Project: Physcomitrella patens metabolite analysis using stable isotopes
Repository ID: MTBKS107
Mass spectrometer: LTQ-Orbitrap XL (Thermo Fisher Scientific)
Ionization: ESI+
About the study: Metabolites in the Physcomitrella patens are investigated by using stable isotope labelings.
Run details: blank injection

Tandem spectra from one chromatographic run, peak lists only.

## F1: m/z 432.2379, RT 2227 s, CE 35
strong (>30%): 387.1704 388.1173
medium (5-30%): 281.1457 282.0917 370.2890
weak (<5%): 263.0357 267.0668 268.1599 369.1919

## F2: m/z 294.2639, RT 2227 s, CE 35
strong (>30%): 249.1051
weak (<5%): 173.2057

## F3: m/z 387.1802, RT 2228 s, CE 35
strong (>30%): 127.0067 263.1249 281.1640
medium (5-30%): 119.1098 137.1731 145.0254 203.1185 233.0391 245.1816 265.0962 369.2122
weak (<5%): 135.1315 185.0669 223.2436 283.1491

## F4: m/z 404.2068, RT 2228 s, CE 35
strong (>30%): 387.1068
weak (<5%): 341.3561

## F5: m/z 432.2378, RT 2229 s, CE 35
strong (>30%): 387.0495
medium (5-30%): 281.1017 369.2340 388.1737
weak (<5%): 263.1915 266.9941

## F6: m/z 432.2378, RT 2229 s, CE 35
strong (>30%): 387.0926 388.1425
medium (5-30%): 281.1555 282.2118 370.2681
weak (<5%): 263.0770 267.1217 268.1199 369.3878

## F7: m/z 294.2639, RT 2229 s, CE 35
strong (>30%): 249.0619

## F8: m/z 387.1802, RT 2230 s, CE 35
strong (>30%): 263.0945 281.1768
medium (5-30%): 119.1599 127.0377 135.1600 137.1301 145.0863 203.1676 233.0159 245.0311 265.1483 369.2481
weak (<5%): 223.2178 283.1118 341.0923

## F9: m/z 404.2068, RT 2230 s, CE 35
strong (>30%): 387.0227
medium (5-30%): 341.3487
weak (<5%): 359.0757

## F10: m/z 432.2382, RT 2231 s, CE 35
strong (>30%): 387.0952
medium (5-30%): 281.0659 369.1690 388.1819
weak (<5%): 263.1234 267.1401

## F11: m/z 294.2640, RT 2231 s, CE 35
strong (>30%): 249.0658
weak (<5%): 173.2108

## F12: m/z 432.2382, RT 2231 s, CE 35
strong (>30%): 388.1796
medium (5-30%): 281.0711 282.1794 370.3046 387.2209
weak (<5%): 264.1596 268.0995

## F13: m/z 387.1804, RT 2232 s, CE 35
strong (>30%): 127.1160 263.0923 281.1046
medium (5-30%): 119.0575 135.0546 137.1744 144.9863 203.1849 233.1713 245.0923 265.2663 369.1809
weak (<5%): 323.1948 324.2494 341.1414 342.1629

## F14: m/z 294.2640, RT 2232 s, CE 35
strong (>30%): 250.1667
medium (5-30%): 249.2405 277.2461
weak (<5%): 253.7619

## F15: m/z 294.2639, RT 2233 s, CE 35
strong (>30%): 249.0707
weak (<5%): 173.0702 250.1564

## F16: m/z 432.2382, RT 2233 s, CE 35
strong (>30%): 387.0809
medium (5-30%): 281.1185 369.2874
weak (<5%): 263.0744 267.1494

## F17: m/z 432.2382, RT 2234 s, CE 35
strong (>30%): 387.2560 388.1382
medium (5-30%): 281.1061 282.1720 370.1542
weak (<5%): 264.2129 267.1644 268.1608 369.2592

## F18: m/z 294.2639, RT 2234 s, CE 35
strong (>30%): 250.1518
medium (5-30%): 249.2701 277.3156
weak (<5%): 253.8959

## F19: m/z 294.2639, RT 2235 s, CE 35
strong (>30%): 249.0604
weak (<5%): 173.1862 250.2346

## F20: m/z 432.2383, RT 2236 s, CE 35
strong (>30%): 387.0975
medium (5-30%): 281.1719 369.2287
weak (<5%): 263.0199 267.0629

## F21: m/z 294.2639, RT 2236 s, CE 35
strong (>30%): 249.2914 250.2300
medium (5-30%): 277.3005
weak (<5%): 253.8802

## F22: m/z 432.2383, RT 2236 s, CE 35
strong (>30%): 387.2948 388.2412
medium (5-30%): 282.0828 370.1537
weak (<5%): 264.1860 267.1691 268.1399 281.0222 369.1216

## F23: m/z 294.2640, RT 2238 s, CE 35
strong (>30%): 249.0233
medium (5-30%): 250.0739
weak (<5%): 173.2904

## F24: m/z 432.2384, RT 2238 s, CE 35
strong (>30%): 387.1232
medium (5-30%): 281.1476 369.0506
weak (<5%): 263.0645 267.0912

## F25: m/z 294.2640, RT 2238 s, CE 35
strong (>30%): 250.1355
medium (5-30%): 277.2765
weak (<5%): 253.8299

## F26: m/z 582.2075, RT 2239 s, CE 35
strong (>30%): 370.9292
medium (5-30%): 355.0598 518.7529
weak (<5%): 223.0872 281.0521

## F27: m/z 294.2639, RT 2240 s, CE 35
strong (>30%): 249.1168
weak (<5%): 173.0798

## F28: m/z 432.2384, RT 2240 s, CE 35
strong (>30%): 387.0956
medium (5-30%): 281.1909 369.2733
weak (<5%): 263.1480 267.0829

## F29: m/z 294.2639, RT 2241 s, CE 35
strong (>30%): 250.1035
medium (5-30%): 277.2386
weak (<5%): 254.1000 259.1988

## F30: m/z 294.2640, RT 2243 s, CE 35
strong (>30%): 249.0968
weak (<5%): 173.0331 250.0961

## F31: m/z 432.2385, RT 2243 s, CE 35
strong (>30%): 387.0177
medium (5-30%): 281.1118 369.0938
weak (<5%): 262.9485 267.1048

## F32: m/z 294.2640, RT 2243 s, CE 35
strong (>30%): 250.1797
medium (5-30%): 249.1689 277.1616
weak (<5%): 253.8459 259.3096

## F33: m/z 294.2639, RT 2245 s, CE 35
strong (>30%): 249.0646
weak (<5%): 173.1291 250.1707

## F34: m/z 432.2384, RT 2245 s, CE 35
strong (>30%): 387.0930
medium (5-30%): 281.1131 369.1975
weak (<5%): 263.1605 267.0251

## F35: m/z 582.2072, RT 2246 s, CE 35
strong (>30%): 371.0838
medium (5-30%): 223.1560 355.1623 518.8535
weak (<5%): 281.0497

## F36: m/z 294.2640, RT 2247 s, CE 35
strong (>30%): 249.1199
weak (<5%): 173.1919 250.1249

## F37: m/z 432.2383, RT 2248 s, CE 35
strong (>30%): 387.0837
medium (5-30%): 281.1307 369.1092
weak (<5%): 267.0781

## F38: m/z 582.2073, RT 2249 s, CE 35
strong (>30%): 371.0346
medium (5-30%): 223.1271 355.1036 518.7892
weak (<5%): 207.0197 445.0065 535.9705

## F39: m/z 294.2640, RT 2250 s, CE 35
strong (>30%): 249.1110
medium (5-30%): 250.1781
weak (<5%): 173.0618 277.2578

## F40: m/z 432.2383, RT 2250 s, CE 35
strong (>30%): 387.0692
medium (5-30%): 281.1085 369.2387
weak (<5%): 266.9567
